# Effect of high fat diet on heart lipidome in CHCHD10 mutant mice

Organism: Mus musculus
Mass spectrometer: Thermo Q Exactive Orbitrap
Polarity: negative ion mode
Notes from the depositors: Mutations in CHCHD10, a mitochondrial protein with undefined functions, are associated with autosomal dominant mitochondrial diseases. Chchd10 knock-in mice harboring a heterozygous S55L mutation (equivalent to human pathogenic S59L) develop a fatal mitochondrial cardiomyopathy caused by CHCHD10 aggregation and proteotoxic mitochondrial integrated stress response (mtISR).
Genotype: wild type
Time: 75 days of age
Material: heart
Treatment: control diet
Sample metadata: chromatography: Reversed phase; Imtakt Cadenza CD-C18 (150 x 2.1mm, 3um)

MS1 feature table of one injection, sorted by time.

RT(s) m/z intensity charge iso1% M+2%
300 552.310 2.0e5 1 33 5
300 621.305 1.9e5 1 40 8
300 602.303 1.8e5 1 38 34
300 748.307 1.6e5 1 41 7
300 742.290 1.1e5 1 38 12
300 732.291 8.5e4 1 41 -
300 696.293 8.3e4 - - -
300 760.262 7.3e4 1 40 -
300 697.311 7.2e4 1 26 -
300 397.227 6.9e4 1 25 -
300 1179.665 6.5e4 1 56 -
300 670.291 5.6e4 1 44 -
300 764.282 4.8e4 - - -
302 485.069 2.2e5 1 21 10
302 548.065 6.4e4 1 26 -
302 810.277 6.3e4 1 33 19
302 758.262 5.3e4 1 31 -
302 591.288 4.9e4 1 25 -
304 386.238 1.3e5 1 27 -
308 570.284 1.1e5 - - -
309 410.162 1.3e5 1 22 -
309 393.172 1.3e5 - - -
310 653.302 1.3e5 1 35 -
311 507.273 1.2e5 - - -
312 295.228 3.0e5 1 18 -
312 718.290 6.9e4 1 35 -
312 303.233 6.7e4 1 17 -
312 407.220 5.5e4 - - -
312 450.263 4.8e4 - - -
314 656.319 3.9e5 1 40 9
314 605.322 2.4e5 1 31 5
314 660.254 1.6e5 1 32 17
314 578.302 1.6e5 1 34 26
314 528.309 1.6e5 1 32 -
314 1067.612 1.4e5 1 66 24
314 1267.339 1.2e5 3 195 -
314 323.190 1.2e5 1 19 -
314 1049.565 1.2e5 1 54 -
314 233.155 1.2e5 - - -
314 644.237 1.2e5 1 41 -
314 640.302 1.2e5 1 41 -
314 582.237 9.6e4 1 21 -
314 722.224 8.2e4 1 34 -
314 672.292 7.8e4 - - -
314 624.202 7.7e4 - - -
314 1269.343 6.7e4 - - -
314 850.471 6.4e4 - - -
314 1071.547 6.2e4 1 62 -
314 646.289 6.1e4 - - -
314 1091.613 5.9e4 1 77 -
314 676.227 5.8e4 - - -
314 672.208 5.8e4 1 39 23
314 327.233 4.8e4 - - -
314 786.277 4.6e4 1 53 -
314 673.310 4.5e4 - - -
315 609.257 2.6e5 1 24 6
315 622.255 1.9e5 1 28 -
315 640.327 1.7e5 1 36 -
315 654.237 1.4e5 1 32 -
315 608.240 1.1e5 - - -
315 724.306 1.0e5 1 38 -
315 728.241 5.7e4 1 22 -
315 625.230 5.1e4 - - -
315 708.289 5.0e4 - - -
315 868.518 4.2e4 1 59 -
316 293.178 2.5e5 - - -
316 319.228 1.2e5 - - -
316 677.244 4.6e4 - - -
317 606.303 4.2e4 - - -
320 343.228 9.7e4 1 22 -
321 581.321 2.3e5 1 26 -
321 621.305 1.4e5 1 28 -
321 504.310 1.3e5 - - -
321 694.290 6.5e4 - - -
322 632.319 3.7e5 1 31 7
322 554.302 1.3e5 1 44 25
322 700.306 1.0e5 1 36 13
322 616.303 1.0e5 - - -
322 648.293 5.6e4 - - -
322 369.220 4.7e4 1 32 -
323 557.288 1.5e5 1 38 -
323 556.326 9.4e4 1 34 -
324 614.347 3.6e5 1 32 8
324 1043.612 5.8e4 1 54 -
326 568.266 3.0e5 1 29 -
326 585.257 1.2e5 1 25 -
326 636.255 8.2e4 - - -
326 598.257 6.1e4 - - -
326 647.321 6.0e4 1 28 -
326 620.237 4.8e4 1 30 -
326 584.239 4.4e4 - - -
326 630.237 4.2e4 1 34 -
327 450.263 2.4e5 1 25 -
327 620.262 1.0e5 1 38 -
327 616.327 8.0e4 1 36 -
327 637.255 5.9e4 1 41 -
327 558.237 5.0e4 1 35 35
328 235.926 4.1e4 - - -
329 367.216 7.0e4 - - -
330 637.330 8.3e4 1 31 -
332 653.302 1.9e5 1 42 -
333 571.289 4.6e5 1 30 -
333 616.303 1.5e5 1 27 -
333 387.216 9.4e4 - - -
333 667.320 7.3e4 1 30 -
333 378.242 5.7e4 - - -
333 301.218 5.1e4 - - -
333 591.288 5.0e4 1 38 -
333 768.294 4.9e4 1 27 -
334 632.319 5.2e5 1 34 8
334 581.322 3.3e5 1 33 6
334 526.295 2.3e5 1 30 -
334 504.310 1.9e5 1 33 -
334 554.302 1.8e5 1 32 27
334 700.306 1.4e5 1 36 11
334 648.293 8.4e4 - - -
334 649.312 7.7e4 1 37 -
334 622.290 6.7e4 1 28 -
334 694.290 6.2e4 1 49 -
334 684.290 5.7e4 1 35 -
334 762.277 5.5e4 1 48 -
334 716.281 5.4e4 - - -
334 717.298 4.8e4 - - -
334 1083.664 4.6e4 - - -
334 639.279 4.6e4 1 28 -
335 297.244 1.7e5 1 20 -
335 496.269 1.3e5 1 24 -
335 461.268 5.3e4 - - -
335 411.243 5.0e4 - - -
335 293.213 4.9e4 - - -
337 528.274 3.3e5 1 34 7
337 526.316 1.5e5 1 23 -
339 567.288 1.7e5 1 30 3
340 424.178 1.6e5 1 19 -
340 407.188 1.6e5 1 22 -
341 597.306 5.3e5 1 31 6
341 590.347 3.9e5 1 33 7
341 362.238 2.1e5 1 19 -
342 801.986 1.2e5 1 19 12
342 682.335 9.3e4 1 38 -
342 631.338 5.6e4 1 25 -
342 784.995 5.4e4 - - -
344 544.267 8.1e4 1 34 -
345 522.284 8.1e4 1 26 -
345 337.206 7.7e4 1 18 -
345 577.277 7.3e4 1 31 -
345 504.274 5.2e4 1 31 -
345 640.363 4.2e4 1 31 -
346 554.289 7.2e4 1 26 -
346 711.308 6.0e4 1 46 -
346 307.195 5.0e4 - - -
347 551.261 1.2e5 - - -
347 250.145 9.8e4 1 18 -
347 552.331 5.9e4 1 38 -
347 568.250 5.5e4 1 20 -
348 593.305 1.1e5 1 34 8
350 388.253 2.1e5 1 17 -
350 417.211 4.6e4 1 27 -
353 594.283 1.2e5 1 24 10
353 611.273 5.3e4 1 32 -
354 311.202 4.6e5 1 23 -
356 530.303 1.3e5 - - -
356 381.232 6.0e4 1 9 -
356 744.294 5.4e4 - - -
356 738.277 5.0e4 1 27 -
357 608.319 4.3e5 1 27 -
357 557.321 2.3e5 - - -
357 480.310 1.5e5 1 34 -
357 676.306 1.4e5 1 31 8
357 592.304 9.2e4 - - -
357 624.293 5.9e4 - - -
357 670.289 5.3e4 1 36 -
357 660.290 4.5e4 1 33 -
358 473.283 3.3e5 1 35 6
358 295.228 1.0e5 1 19 -
358 471.322 4.2e4 - - -
359 619.320 7.5e4 1 43 -
359 594.342 5.2e4 1 43 -
359 623.165 4.2e4 1 58 69
360 616.363 1.6e5 1 34 -
360 489.278 1.4e5 1 28 -
362 409.237 1.8e5 1 23 7
362 608.357 6.5e4 1 35 -
363 554.289 7.8e4 1 25 -
364 590.381 7.3e4 1 36 -
364 563.362 4.8e4 - - -
364 709.366 4.4e4 - - -
365 634.334 5.6e5 1 35 -
365 583.337 3.2e5 1 28 -
365 702.322 1.9e5 1 31 -
365 618.318 1.3e5 - - -
365 651.326 8.7e4 - - -
365 575.397 7.5e4 - - -
365 770.309 7.1e4 - - -
365 696.305 6.9e4 1 36 -
365 686.305 6.3e4 - - -
365 719.313 4.6e4 - - -
366 506.325 2.0e5 - - -
366 556.318 1.5e5 - - -
366 650.308 8.1e4 - - -
366 1087.693 4.4e4 - - -
368 1129.667 1.6e5 1 42 -
368 761.281 6.3e4 - - -
368 822.237 5.4e4 - - -
368 694.299 4.1e4 - - -
369 1061.679 3.5e5 1 69 22
369 598.289 2.6e5 - - -
369 688.261 2.4e5 1 30 40
369 660.290 2.4e5 - - -
369 692.280 1.8e5 - - -
369 685.254 1.7e5 - - -
369 460.283 1.3e5 - - -
369 1187.613 1.3e5 - - -
369 841.388 1.1e5 - - -
369 435.252 1.0e5 - - -
369 728.276 9.8e4 - - -
369 255.233 9.1e4 - - -
369 753.243 9.0e4 1 76 -
369 294.179 6.3e4 - - -
369 668.275 5.8e4 - - -
369 615.279 4.7e4 - - -
370 1052.654 4.5e5 1 42 22
370 624.291 4.4e5 - - -
370 670.289 4.4e5 1 27 -
370 452.278 3.7e5 1 22 -
370 1530.994 2.5e5 1 107 40
370 1025.635 2.4e5 1 51 45
370 1120.638 2.2e5 1 67 -
370 1087.634 1.9e5 1 54 -
370 1188.625 1.5e5 1 73 -
370 686.261 1.5e5 - - -
370 1119.627 1.3e5 - - -
370 1093.622 1.2e5 1 48 -
370 624.352 1.2e5 - - -
370 760.267 1.2e5 - - -
370 806.264 1.1e5 - - -
370 666.277 1.1e5 - - -
370 654.311 1.1e5 - - -
370 834.533 9.5e4 - - -
370 502.294 9.2e4 - - -
370 681.410 9.0e4 - - -
370 1598.981 9.0e4 - - -
370 1234.612 9.0e4 - - -
370 584.358 8.9e4 - - -
370 1547.982 8.1e4 - - -
370 820.517 7.9e4 1 69 -
370 539.999 7.7e4 - - -
370 640.256 7.7e4 - - -
370 650.949 7.5e4 - - -
370 619.340 7.2e4 - - -
370 710.245 7.1e4 - - -
370 681.259 6.3e4 - - -
370 641.283 6.2e4 - - -
370 642.298 5.8e4 - - -
371 625.311 3.7e5 1 30 -
371 1171.639 3.3e5 1 50 -
371 744.293 2.1e5 1 33 -
371 215.010 2.1e5 - - -
371 1165.620 1.1e5 1 68 -
371 1239.626 1.0e5 1 59 -
371 600.287 8.8e4 - - -
371 727.265 7.2e4 - - -
371 677.280 6.4e4 - - -
371 1161.609 6.3e4 - - -
371 540.655 6.1e4 - - -
371 271.228 5.8e4 - - -
371 812.282 5.8e4 - - -
372 528.310 3.2e5 1 27 -
372 738.276 2.1e5 1 28 -
372 693.296 1.5e5 - - -
372 1155.622 9.5e4 - - -
372 638.368 8.0e4 - - -
372 661.292 7.8e4 - - -
372 299.259 6.5e4 - - -
372 722.298 5.6e4 - - -
372 735.236 4.7e4 - - -
372 649.952 4.6e4 - - -
373 687.281 7.3e4 - - -
373 599.294 7.3e4 - - -
373 708.244 6.0e4 - - -
376 1136.710 2.3e5 1 61 28
376 1085.713 1.3e5 1 42 -
376 1204.697 8.5e4 1 70 -
376 269.212 8.4e4 - - -
376 1153.695 7.9e4 1 26 -
376 321.210 6.0e4 - - -
376 362.875 4.9e4 - - -
377 658.370 2.5e5 1 34 -
377 1013.730 1.8e5 1 62 -
377 693.348 1.4e5 - - -
377 640.372 1.2e5 - - -
377 777.352 1.0e5 - - -
377 726.355 1.0e5 - - -
377 771.337 9.9e4 1 25 -
377 1118.773 8.7e4 1 63 -
377 554.329 8.3e4 - - -
377 288.292 7.4e4 - - -
377 639.345 6.8e4 1 30 -
377 839.323 6.7e4 - - -
377 722.323 6.7e4 - - -
377 699.337 6.0e4 - - -
377 589.374 5.9e4 - - -
377 1091.754 5.7e4 - - -
377 221.154 5.7e4 - - -
377 687.371 5.5e4 - - -
377 674.437 4.5e4 - - -
378 1101.782 5.8e5 1 52 -
378 709.365 4.8e5 1 38 8
378 625.362 3.1e5 1 30 13
378 484.331 2.8e5 - - -
378 1169.770 2.6e5 1 50 -
378 657.352 2.6e5 - - -
378 703.349 2.4e5 1 32 -
378 631.349 1.6e5 1 24 38
378 592.362 1.3e5 1 49 -
378 725.340 9.8e4 - - -
378 718.317 9.3e4 - - -
378 793.327 8.9e4 - - -
378 1237.756 8.3e4 1 58 -
378 521.283 7.1e4 - - -
378 512.363 6.8e4 - - -
378 690.005 6.4e4 - - -
378 1100.777 6.3e4 - - -
378 1230.712 6.2e4 1 85 -
378 761.336 5.1e4 - - -
378 1081.718 5.1e4 - - -
378 463.283 4.8e4 - - -
378 1186.758 4.6e4 - - -
378 714.277 4.5e4 - - -
378 742.331 4.3e4 - - -
379 583.336 4.2e5 1 33 -
379 1094.738 4.0e5 1 45 23
379 506.325 3.4e5 1 21 -
379 1162.727 1.5e5 1 70 -
379 618.318 1.5e5 - - -
379 696.304 1.1e5 1 30 -
379 1087.694 8.8e4 1 44 -
379 721.321 8.7e4 - - -
379 719.316 8.6e4 - - -
379 1006.687 8.4e4 1 84 -
379 650.308 8.2e4 - - -
379 571.377 7.7e4 - - -
379 1111.726 7.3e4 1 38 -
379 617.416 5.7e4 - - -
379 1065.994 5.1e4 - - -
379 786.304 5.0e4 - - -
379 714.469 4.9e4 - - -
379 867.593 4.9e4 - - -
379 787.304 4.8e4 - - -
379 257.114 4.3e4 - - -
379 673.316 4.2e4 - - -
379 573.035 4.2e4 - - -
379 1084.711 4.2e4 - - -
380 556.319 2.3e5 - - -
380 548.302 1.9e5 1 32 -
380 702.321 1.7e5 1 26 -
380 686.304 8.3e4 1 26 -
380 523.279 5.1e4 - - -
380 437.267 5.1e4 - - -
380 764.293 4.5e4 - - -
380 711.272 4.4e4 - - -
380 741.305 4.4e4 - - -
381 980.670 2.2e5 1 57 16
381 417.244 1.5e5 - - -
381 973.627 1.3e5 1 37 -
381 651.325 1.0e5 - - -
381 1048.658 6.3e4 1 60 -
381 624.306 6.1e4 - - -
381 536.300 5.3e4 - - -
381 770.308 5.3e4 - - -
381 695.996 4.7e4 - - -
383 520.266 5.6e5 1 25 -
383 537.257 2.3e5 1 26 -
383 713.352 1.0e5 - - -
383 582.237 6.8e4 - - -
383 947.611 6.6e4 - - -
383 510.237 6.1e4 - - -
383 604.228 4.3e4 - - -
384 588.254 1.7e5 1 29 -
384 619.320 1.0e5 1 42 -
384 550.256 9.7e4 1 25 -
384 656.241 7.0e4 - - -
384 572.238 6.2e4 - - -
384 536.240 6.1e4 - - -
384 650.224 5.5e4 - - -
384 905.565 4.9e4 - - -
384 553.230 4.4e4 - - -
385 414.043 4.2e4 - - -
386 295.228 6.2e4 - - -
387 960.606 8.7e4 - - -
389 683.284 2.0e5 - - -
389 938.625 1.1e5 1 51 -
389 1006.686 8.7e4 1 71 -
389 574.316 8.2e4 - - -
389 664.420 7.2e4 1 30 -
389 757.287 6.6e4 - - -
389 271.228 6.0e4 - - -
389 1123.620 5.4e4 - - -
389 424.178 4.6e4 - - -
389 721.242 4.2e4 - - -
